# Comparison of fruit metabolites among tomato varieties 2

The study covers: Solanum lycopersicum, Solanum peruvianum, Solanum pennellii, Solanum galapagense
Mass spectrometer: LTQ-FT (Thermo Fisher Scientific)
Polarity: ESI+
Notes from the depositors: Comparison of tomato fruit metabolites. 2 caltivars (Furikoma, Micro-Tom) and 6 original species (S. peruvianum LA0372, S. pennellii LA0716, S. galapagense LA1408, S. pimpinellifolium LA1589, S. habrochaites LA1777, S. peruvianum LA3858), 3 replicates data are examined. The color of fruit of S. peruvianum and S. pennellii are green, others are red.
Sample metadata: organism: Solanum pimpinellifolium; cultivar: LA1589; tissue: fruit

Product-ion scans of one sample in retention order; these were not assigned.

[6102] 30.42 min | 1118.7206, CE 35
719.2928 : 18.4
721.1628 : 21.0
776.7087 : 21.1
793.1012 : 67.5
794.5490 : 34.2
909.4587 : 18.7
953.7816 : 17.5
956.2656 : 100.0
1097.5908 : 19.9
1100.6235 : 39.9

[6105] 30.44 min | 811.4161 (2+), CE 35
666.3422 : 11.9
680.2394 : 54.6
681.0146 : 18.1
722.8341 : 14.7
736.7790 : 100.0
737.4595 : 35.6
788.7282 : 22.2
794.0654 : 8.2
1164.5045 : 9.5
1165.5454 : 20.9

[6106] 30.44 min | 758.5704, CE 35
279.1339 : 43.2
429.1098 : 31.7
464.4650 : 34.7
478.2041 : 52.2
496.5070 : 30.0
502.4424 : 78.8
596.1775 : 100.0
660.7151 : 32.6
740.3954 : 81.3
741.8493 : 58.3

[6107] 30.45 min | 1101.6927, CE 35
485.3444 : 16.8
486.2288 : 20.2
647.3560 : 32.2
648.1942 : 40.2
665.3334 : 100.0
666.2719 : 95.9
893.4263 : 11.4
1043.8888 : 12.3
1044.5321 : 33.3
1084.4033 : 52.7

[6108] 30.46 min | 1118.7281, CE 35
655.3438 : 40.8
681.3609 : 46.4
776.6953 : 72.8
794.3665 : 100.0
816.9119 : 35.4
913.1067 : 35.5
920.4431 : 83.0
956.2678 : 48.4
993.9038 : 87.9
1014.4044 : 54.4

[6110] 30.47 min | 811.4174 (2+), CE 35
666.4481 : 12.7
680.2267 : 52.1
681.0197 : 14.3
722.8106 : 11.5
736.7352 : 100.0
737.4869 : 33.4
788.3696 : 14.8
793.7000 : 9.7
1165.4768 : 19.3
1222.6208 : 10.4

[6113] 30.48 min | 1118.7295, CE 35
342.3773 : 40.4
547.0703 : 61.2
664.5547 : 75.3
741.5125 : 76.2
763.2657 : 64.1
794.1626 : 54.2
938.6853 : 100.0
956.2207 : 43.8
956.9786 : 53.0
1100.1227 : 91.0

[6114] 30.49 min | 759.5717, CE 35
267.2222 : 19.3
281.2141 : 51.3
342.1016 : 18.4
351.2175 : 28.3
475.7619 : 31.6
503.1074 : 100.0
574.4842 : 15.6
606.3771 : 16.4
656.5236 : 22.6
741.4859 : 66.7

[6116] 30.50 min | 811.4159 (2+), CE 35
666.2205 : 11.0
680.1848 : 32.9
680.9153 : 13.8
722.7631 : 8.6
736.9511 : 100.0
788.6020 : 16.9
793.8936 : 6.6
1164.6475 : 6.9
1165.5803 : 13.0
1222.5078 : 7.0

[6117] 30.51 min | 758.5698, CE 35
366.8896 : 35.8
393.2176 : 53.6
403.0342 : 30.5
478.4116 : 68.6
496.3714 : 73.9
502.4702 : 100.0
546.5103 : 36.8
596.2567 : 65.9
722.2983 : 43.2
740.1821 : 48.2

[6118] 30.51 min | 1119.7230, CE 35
519.5281 : 36.2
537.3494 : 49.3
579.6238 : 21.5
652.3853 : 19.9
794.3802 : 58.1
990.2476 : 100.0
1018.8298 : 16.6
1031.6672 : 17.6
1087.3666 : 61.6
1101.5500 : 70.8

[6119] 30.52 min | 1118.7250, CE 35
402.2726 : 25.7
504.2700 : 43.8
637.2963 : 38.3
793.8889 : 43.8
794.6279 : 39.8
816.5537 : 31.7
819.9104 : 26.8
902.4626 : 27.1
955.4084 : 51.1
956.5627 : 100.0

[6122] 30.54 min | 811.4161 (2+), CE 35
666.5048 : 8.5
680.4025 : 44.8
722.9692 : 11.9
736.9778 : 100.0
788.3187 : 11.2
789.0457 : 6.5
793.5887 : 6.5
1164.5107 : 6.3
1165.5254 : 15.2
1222.5016 : 5.9

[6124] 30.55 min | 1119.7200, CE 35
619.2184 : 82.2
654.9462 : 73.3
660.0331 : 59.8
777.2462 : 80.7
794.5582 : 87.5
795.2549 : 55.4
957.1500 : 100.0
959.1539 : 25.9
1022.3340 : 81.5
1075.7324 : 26.6

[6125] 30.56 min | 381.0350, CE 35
311.9786 : 33.6
312.9674 : 100.0

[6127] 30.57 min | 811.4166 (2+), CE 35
666.2714 : 10.4
680.3755 : 44.6
723.0225 : 13.3
736.9335 : 100.0
788.3525 : 11.6
789.1175 : 9.2
793.7067 : 8.9
1066.5254 : 6.5
1164.4856 : 6.6
1165.5105 : 14.8

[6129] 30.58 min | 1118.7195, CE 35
744.3612 : 8.1
792.1186 : 22.5
793.8773 : 44.3
794.5804 : 32.8
865.5852 : 13.5
945.2754 : 11.5
955.3092 : 37.4
956.2251 : 100.0
996.7349 : 11.8
1082.1053 : 15.9

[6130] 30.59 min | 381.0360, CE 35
311.9779 : 32.1
312.9642 : 100.0

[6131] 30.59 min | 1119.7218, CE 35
638.5842 : 51.1
707.3185 : 44.4
794.1913 : 47.6
795.3661 : 100.0
799.5010 : 63.2
957.6423 : 47.3
989.1582 : 45.8
990.6355 : 62.0
1010.7683 : 49.7
1030.5646 : 44.4

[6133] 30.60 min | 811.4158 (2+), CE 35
666.1560 : 14.7
680.2299 : 47.5
681.0187 : 15.1
722.7599 : 12.5
736.7742 : 100.0
737.5845 : 37.5
788.5048 : 22.3
1164.4716 : 10.3
1165.5403 : 18.9
1222.5253 : 10.0

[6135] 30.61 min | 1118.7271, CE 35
539.3042 : 13.8
655.3393 : 13.5
671.8420 : 13.7
673.5538 : 36.8
703.2402 : 18.5
712.5479 : 15.0
794.3198 : 100.0
955.7463 : 17.9
956.3491 : 84.7
1100.5425 : 29.4

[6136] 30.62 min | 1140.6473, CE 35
1011.6152 : 3.7
1054.5896 : 2.0
1081.5184 : 26.0
1082.5532 : 100.0
1112.5601 : 2.1
1122.0559 : 19.0
1122.6952 : 29.2

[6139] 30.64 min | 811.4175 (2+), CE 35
666.2087 : 13.3
680.2599 : 45.5
680.9876 : 13.8
722.7597 : 12.6
736.7547 : 100.0
737.4491 : 30.3
788.3376 : 18.7
793.6663 : 10.4
1066.4336 : 9.3
1165.4873 : 16.5

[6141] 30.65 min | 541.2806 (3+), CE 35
491.3248 : 13.6
497.7245 : 2.9
509.6371 : 9.7
525.6954 : 4.8
582.8755 : 2.7
626.3837 : 2.5
679.9721 : 3.8
736.5324 : 100.0

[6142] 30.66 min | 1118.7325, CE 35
705.3444 : 11.6
775.2109 : 14.1
793.3445 : 32.2
794.2389 : 55.1
836.3949 : 11.3
902.4471 : 19.3
938.4417 : 13.9
954.4955 : 13.0
955.6306 : 33.7
956.3588 : 100.0

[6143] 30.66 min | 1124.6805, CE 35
864.5276 : 2.4
994.7939 : 3.7
995.6051 : 7.3
1038.5813 : 3.8
1065.9910 : 32.3
1066.6798 : 100.0
1067.6787 : 3.8
1096.7124 : 3.9
1106.6248 : 31.1

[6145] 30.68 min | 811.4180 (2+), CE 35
666.1971 : 12.5
680.2294 : 45.7
680.9409 : 16.3
722.7873 : 13.0
736.7893 : 100.0
737.4689 : 33.5
788.5447 : 21.1
1066.4897 : 7.4
1164.5315 : 8.8
1165.5437 : 17.6

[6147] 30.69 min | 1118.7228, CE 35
672.4529 : 8.7
705.4733 : 9.2
776.5909 : 6.6
792.5546 : 11.5
793.4307 : 26.8
794.4338 : 100.0
919.2238 : 6.8
920.3937 : 18.1
955.7114 : 65.9
956.3424 : 68.3

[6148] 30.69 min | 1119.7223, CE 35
551.0685 : 13.6
704.6779 : 12.0
794.1512 : 30.0
795.1984 : 58.1
920.6833 : 16.1
955.3414 : 15.8
956.7522 : 37.7
957.3733 : 100.0
1083.5492 : 17.4
1101.4043 : 14.6

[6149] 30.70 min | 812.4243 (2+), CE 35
680.2103 : 20.2
681.1713 : 61.4
723.7025 : 16.3
737.0983 : 76.1
737.9215 : 100.0
789.2773 : 25.3
794.8297 : 17.1
1165.7610 : 13.6
1166.5471 : 14.7
1167.5710 : 16.5

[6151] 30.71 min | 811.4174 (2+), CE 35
666.1485 : 13.0
680.2377 : 53.2
680.9280 : 12.0
722.7684 : 9.1
723.5252 : 6.9
736.4219 : 23.1
737.0349 : 100.0
788.5513 : 19.8
1066.4602 : 7.2
1165.5200 : 21.3

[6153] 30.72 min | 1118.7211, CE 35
704.3840 : 4.7
705.3849 : 10.5
793.5068 : 21.1
794.2720 : 56.6
818.3201 : 3.8
931.4825 : 4.1
955.2373 : 15.1
956.2841 : 100.0
1082.2036 : 7.2
1100.2516 : 5.3

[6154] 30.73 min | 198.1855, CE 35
81.0037 : 84.7
86.0816 : 37.6
93.0845 : 71.9
95.1103 : 71.8
100.0885 : 56.1
107.1370 : 100.0
125.1451 : 36.9
128.1448 : 38.6
163.1258 : 27.9
180.1455 : 38.8

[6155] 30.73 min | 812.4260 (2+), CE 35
680.5439 : 41.1
681.3497 : 31.8
737.0499 : 52.0
737.8382 : 100.0
738.4576 : 14.4
789.4374 : 31.8
795.0789 : 11.7
1165.5779 : 12.6
1166.6060 : 14.2
1167.4902 : 12.3

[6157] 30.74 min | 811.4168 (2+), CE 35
666.2911 : 13.9
680.3974 : 57.9
723.0710 : 15.7
736.5829 : 29.0
737.2116 : 100.0
788.5257 : 19.4
1066.4861 : 7.9
1164.5752 : 9.3
1165.5491 : 18.0
1222.5632 : 6.5

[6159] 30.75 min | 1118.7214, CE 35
705.4028 : 8.2
793.2510 : 10.2
794.3481 : 68.0
884.4565 : 5.7
902.4010 : 6.8
919.7393 : 4.9
920.5472 : 5.9
955.2981 : 10.6
956.3280 : 100.0
1082.2841 : 9.2

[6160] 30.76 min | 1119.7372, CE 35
777.4706 : 8.9
793.5677 : 7.0
794.4694 : 25.7
795.3508 : 31.9
901.4501 : 5.9
955.4728 : 8.9
956.3267 : 12.2
957.3683 : 100.0
1065.2395 : 6.9
1083.2004 : 6.8

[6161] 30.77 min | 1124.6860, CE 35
864.4850 : 2.6
995.6482 : 6.8
1038.5437 : 3.9
1065.5769 : 21.0
1066.6128 : 100.0
1067.6307 : 3.2
1096.6648 : 4.1
1105.8223 : 5.4
1106.6655 : 23.5

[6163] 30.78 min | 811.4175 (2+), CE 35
666.3562 : 9.5
680.2593 : 48.7
680.9897 : 16.3
723.0716 : 16.4
736.7662 : 100.0
737.4744 : 33.6
788.4084 : 15.5
793.6539 : 11.2
1165.5416 : 16.3
1222.5104 : 9.5

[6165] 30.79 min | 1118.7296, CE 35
705.4198 : 8.8
793.3893 : 25.1
794.3470 : 40.7
902.4409 : 6.1
920.4563 : 18.9
937.7313 : 4.1
938.3531 : 5.4
955.1656 : 18.5
956.3201 : 100.0
1082.4901 : 5.9

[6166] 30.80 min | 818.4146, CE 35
666.1555 : 27.2
679.7775 : 37.0
680.4094 : 26.7
736.4832 : 100.0
744.3115 : 14.8
777.6885 : 45.2
778.4659 : 20.1
786.3318 : 81.8
786.9462 : 53.8
800.7568 : 21.7

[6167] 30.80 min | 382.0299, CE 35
313.9696 : 100.0

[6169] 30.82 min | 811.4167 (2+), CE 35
666.2050 : 10.6
680.2325 : 51.6
680.9794 : 16.1
723.0117 : 18.0
736.7811 : 100.0
737.4401 : 30.0
788.5284 : 23.7
793.6317 : 12.1
1164.4863 : 8.8
1165.5614 : 17.5

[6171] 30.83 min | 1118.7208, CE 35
705.1781 : 10.0
793.3171 : 16.4
794.4543 : 54.0
799.1877 : 5.4
920.2808 : 5.5
938.2925 : 10.6
955.1814 : 15.9
956.2930 : 100.0
1064.3540 : 4.7
1082.2781 : 11.5

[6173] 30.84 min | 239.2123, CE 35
129.1277 : 34.7
131.1220 : 49.1
170.0903 : 31.7
177.0986 : 60.4
192.9305 : 83.3
197.9383 : 41.5
202.2025 : 22.7
208.2217 : 100.0
218.2110 : 29.4
221.1312 : 61.6

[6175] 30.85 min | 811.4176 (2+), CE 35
666.1824 : 11.7
679.9752 : 13.9
680.5865 : 32.2
722.9792 : 12.9
736.8962 : 100.0
788.5174 : 22.2
793.7373 : 8.7
1066.4220 : 7.0
1164.5519 : 6.8
1165.4932 : 14.0

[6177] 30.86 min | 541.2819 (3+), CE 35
482.0374 : 2.3
491.3426 : 12.9
497.8536 : 4.2
509.6877 : 8.1
525.5630 : 6.0
680.0134 : 4.7
736.5064 : 100.0

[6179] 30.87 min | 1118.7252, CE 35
459.3175 : 21.4
559.3495 : 17.5
742.6238 : 20.8
793.4633 : 35.5
794.4418 : 65.6
920.7104 : 29.4
938.2485 : 50.2
955.3075 : 35.9
956.1672 : 100.0
1100.3156 : 21.2

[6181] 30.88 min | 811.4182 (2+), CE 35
666.1956 : 12.2
680.1979 : 46.7
680.9399 : 21.9
722.7988 : 11.6
736.7588 : 100.0
737.4715 : 30.6
788.5007 : 20.3
1164.4868 : 6.5
1165.4763 : 15.0
1222.5344 : 7.7

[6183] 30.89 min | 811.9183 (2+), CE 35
679.9498 : 9.4
680.6926 : 43.5
681.4282 : 10.3
723.5312 : 16.2
736.6539 : 30.8
737.4502 : 100.0
788.9890 : 22.3
794.1078 : 11.4
1165.4125 : 11.7
1166.4473 : 14.7

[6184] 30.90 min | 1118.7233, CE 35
681.0602 : 25.9
776.4088 : 17.6
793.3054 : 54.1
794.4246 : 100.0
955.5099 : 72.0
956.4340 : 75.9
1002.1234 : 16.8
1029.5657 : 15.4
1064.5325 : 21.0
1068.8030 : 30.9

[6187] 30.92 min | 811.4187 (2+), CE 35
666.2380 : 12.1
680.2302 : 50.0
680.9702 : 14.6
723.0453 : 20.3
736.7731 : 100.0
737.5041 : 37.2
788.4852 : 21.6
1164.5159 : 8.7
1165.5366 : 20.6
1222.5430 : 8.1

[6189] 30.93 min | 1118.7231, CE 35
664.5114 : 40.0
694.3369 : 22.7
793.5864 : 62.1
794.4229 : 90.2
938.5359 : 31.9
955.3954 : 66.3
956.3182 : 100.0
1018.2450 : 38.5
1082.4872 : 30.5
1100.5215 : 65.3

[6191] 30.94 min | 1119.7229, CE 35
795.6569 : 34.1
819.0924 : 31.2
859.3583 : 33.5
920.5917 : 48.2
921.6726 : 66.5
956.6736 : 75.8
957.4513 : 100.0
1009.0533 : 44.1
1019.3345 : 39.2
1051.7085 : 43.1

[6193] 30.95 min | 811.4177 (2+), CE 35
666.1684 : 10.7
680.2432 : 56.7
680.9828 : 19.1
722.8120 : 15.4
736.7993 : 100.0
737.5332 : 35.1
788.3325 : 22.0
1164.6058 : 9.9
1165.5454 : 15.5
1222.5581 : 7.8

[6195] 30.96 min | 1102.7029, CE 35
485.2041 : 14.5
486.2020 : 28.0
647.2693 : 21.8
648.2711 : 26.5
665.2476 : 85.3
666.3551 : 100.0
893.3469 : 12.1
1043.9722 : 12.4
1044.6487 : 18.8
1084.5599 : 50.5

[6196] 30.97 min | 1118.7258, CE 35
705.4474 : 22.8
776.6215 : 9.9
794.1392 : 63.5
795.8312 : 11.3
902.7490 : 20.3
938.5446 : 14.5
955.7932 : 31.4
956.3939 : 100.0
1082.3010 : 9.8
1100.1058 : 21.0

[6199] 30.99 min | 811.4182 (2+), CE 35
666.2022 : 12.4
680.2039 : 49.5
680.9766 : 14.5
722.9631 : 19.6
736.4287 : 24.1
737.0323 : 100.0
788.2723 : 14.4
789.0626 : 13.8
1066.4761 : 9.7
1165.5436 : 19.2

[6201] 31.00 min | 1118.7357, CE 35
365.4516 : 7.0
637.3555 : 9.0
776.4111 : 14.1
794.1548 : 59.9
799.5502 : 12.2
818.6072 : 10.4
834.4713 : 12.8
938.5580 : 12.7
956.3715 : 100.0
983.2864 : 7.1

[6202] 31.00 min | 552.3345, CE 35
184.0677 : 100.0
324.2671 : 36.4
325.1995 : 18.3
405.3107 : 4.6
434.3235 : 12.7
516.4047 : 26.5
518.2177 : 55.2
533.4666 : 7.3
534.2039 : 98.4
540.3474 : 10.4
